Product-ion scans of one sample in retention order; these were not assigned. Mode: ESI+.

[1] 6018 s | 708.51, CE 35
|M/Z|RelativeIntensity|
|:---|:---|
|663.31|999|
|607.35|138|
|654.85|24|

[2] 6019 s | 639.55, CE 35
|M/Z|RelativeIntensity|
|:---|:---|
|621.42|999|
|389.15|831|
|406.81|384|
|611.63|354|
|371.40|200|
|622.27|166|
|620.74|149|
|563.22|126|
|565.45|90|
|369.27|68|
|249.30|67|
|607.53|64|
|386.99|58|
|485.31|51|
|311.29|49|
|595.40|49|
|603.63|48|
|581.47|48|
|583.15|47|
|590.42|44|
|551.37|42|
|451.16|42|
|439.46|40|
|611.03|40|
|317.04|39|
|203.06|39|
|341.05|38|
|430.25|38|

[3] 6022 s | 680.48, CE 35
|M/Z|RelativeIntensity|
|:---|:---|
|662.40|999|
|661.42|356|
|634.45|202|
|663.40|196|
|644.66|168|
|633.62|150|
|631.08|147|
|645.75|144|
|582.27|141|
|439.34|122|
|620.19|120|
|548.31|116|
|600.45|97|
|535.60|86|
|619.49|82|
|606.18|78|
|620.85|76|
|552.28|72|
|643.42|59|
|617.36|58|
|446.40|54|
|599.44|54|
|262.21|53|
|421.28|53|
|425.90|51|
|588.34|51|
|397.88|48|
|665.68|47|

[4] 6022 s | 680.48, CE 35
|M/Z|RelativeIntensity|
|:---|:---|
|663.39|999|
|662.52|447|
|226.90|290|
|618.40|272|
|606.96|255|
|647.25|219|
|551.17|214|
|623.36|204|
|419.30|175|
|493.50|174|
|535.22|170|
|617.52|160|
|345.29|154|
|415.29|132|
|577.46|132|
|433.06|129|
|447.46|123|
|361.27|119|
|593.40|117|
|656.79|113|
|379.54|108|
|599.58|105|
|664.26|103|
|463.50|102|
|508.67|101|
|581.47|98|
|452.33|97|
|389.10|97|

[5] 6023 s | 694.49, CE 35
|M/Z|RelativeIntensity|
|:---|:---|
|663.29|999|
|607.35|65|

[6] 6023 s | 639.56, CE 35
|M/Z|RelativeIntensity|
|:---|:---|
|622.44|999|
|282.19|706|
|594.63|618|
|390.26|438|
|389.35|413|
|621.39|366|
|623.26|237|
|612.46|208|
|407.19|155|
|576.50|143|
|333.51|140|
|388.68|138|
|591.30|138|
|407.95|135|
|406.40|135|
|371.32|126|
|387.23|112|
|372.35|99|
|573.16|96|
|369.27|94|
|283.30|92|
|577.48|91|
|370.63|89|
|559.31|87|
|611.50|71|
|598.21|66|
|561.38|59|
|553.51|57|

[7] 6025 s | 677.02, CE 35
|M/Z|RelativeIntensity|
|:---|:---|
|658.43|999|
|659.55|284|
|381.13|223|
|640.32|189|
|505.37|143|
|513.43|131|
|539.14|127|
|605.42|126|
|375.37|125|
|617.32|110|
|618.92|110|
|627.49|102|
|423.30|98|
|631.29|98|
|305.20|95|
|415.22|93|
|613.35|90|
|433.17|84|
|623.51|82|
|548.48|81|
|577.44|79|
|572.66|72|
|420.32|72|
|345.46|71|
|419.29|71|
|637.58|70|
|475.27|66|
|616.55|66|

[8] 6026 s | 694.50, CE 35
|M/Z|RelativeIntensity|
|:---|:---|
|663.29|999|
|607.24|63|

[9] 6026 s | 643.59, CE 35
|M/Z|RelativeIntensity|
|:---|:---|
|626.48|999|
|598.31|741|
|627.26|651|
|336.42|558|
|609.34|495|
|459.23|449|
|335.55|319|
|557.64|310|
|474.52|236|
|319.31|220|
|599.55|199|
|257.13|197|
|372.76|195|
|556.35|191|
|501.43|178|
|581.23|173|
|325.18|170|
|291.49|166|
|595.29|166|
|532.41|162|
|438.80|157|
|189.17|154|
|628.71|152|
|367.08|150|
|375.20|142|
|537.11|136|
|549.46|136|
|587.24|135|

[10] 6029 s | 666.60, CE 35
|M/Z|RelativeIntensity|
|:---|:---|
|649.49|999|
|311.37|299|
|417.44|202|
|389.21|189|
|609.19|167|
|547.22|135|
|621.34|127|
|577.38|106|
|595.38|103|
|385.28|100|
|397.20|98|
|485.23|96|
|579.41|94|
|493.38|92|
|506.99|90|
|407.05|88|
|610.50|87|
|477.29|85|
|307.27|84|
|551.12|81|
|283.27|75|
|491.49|74|
|611.22|73|
|536.52|72|
|499.13|71|
|351.16|71|
|618.58|71|
|415.38|71|

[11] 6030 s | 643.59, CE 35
|M/Z|RelativeIntensity|
|:---|:---|
|627.01|999|
|626.23|366|
|595.07|302|
|577.01|255|
|598.44|243|
|608.81|206|
|586.24|195|
|615.99|183|
|358.19|153|
|354.96|147|
|445.67|139|
|563.29|129|
|499.22|124|
|584.47|115|
|309.34|112|
|406.16|106|
|336.39|105|
|566.19|102|
|550.46|101|
|628.61|98|
|459.13|96|
|290.70|94|
|643.67|93|
|371.02|86|
|307.60|85|
|416.14|85|
|281.16|84|
|512.38|81|

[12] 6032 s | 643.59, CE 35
|M/Z|RelativeIntensity|
|:---|:---|
|626.43|999|
|627.35|690|
|643.26|303|
|608.60|257|
|595.31|223|
|370.93|199|
|599.00|182|
|586.48|159|
|355.19|135|
|581.20|126|
|434.50|123|
|584.20|119|
|612.45|113|
|281.12|110|
|297.02|109|
|378.16|108|
|538.17|104|
|551.12|103|
|335.22|97|
|587.46|95|
|287.02|94|
|464.14|90|
|477.39|90|
|550.28|88|
|337.45|87|
|444.95|87|
|414.26|85|
|537.38|85|

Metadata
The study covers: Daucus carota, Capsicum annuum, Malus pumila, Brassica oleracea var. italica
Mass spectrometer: LTQ-FT (Thermo Fisher Scientific)
Sample: isolate: KDRI2022_SE62_KP003; tissue: root; organism: Daucus carota
Project: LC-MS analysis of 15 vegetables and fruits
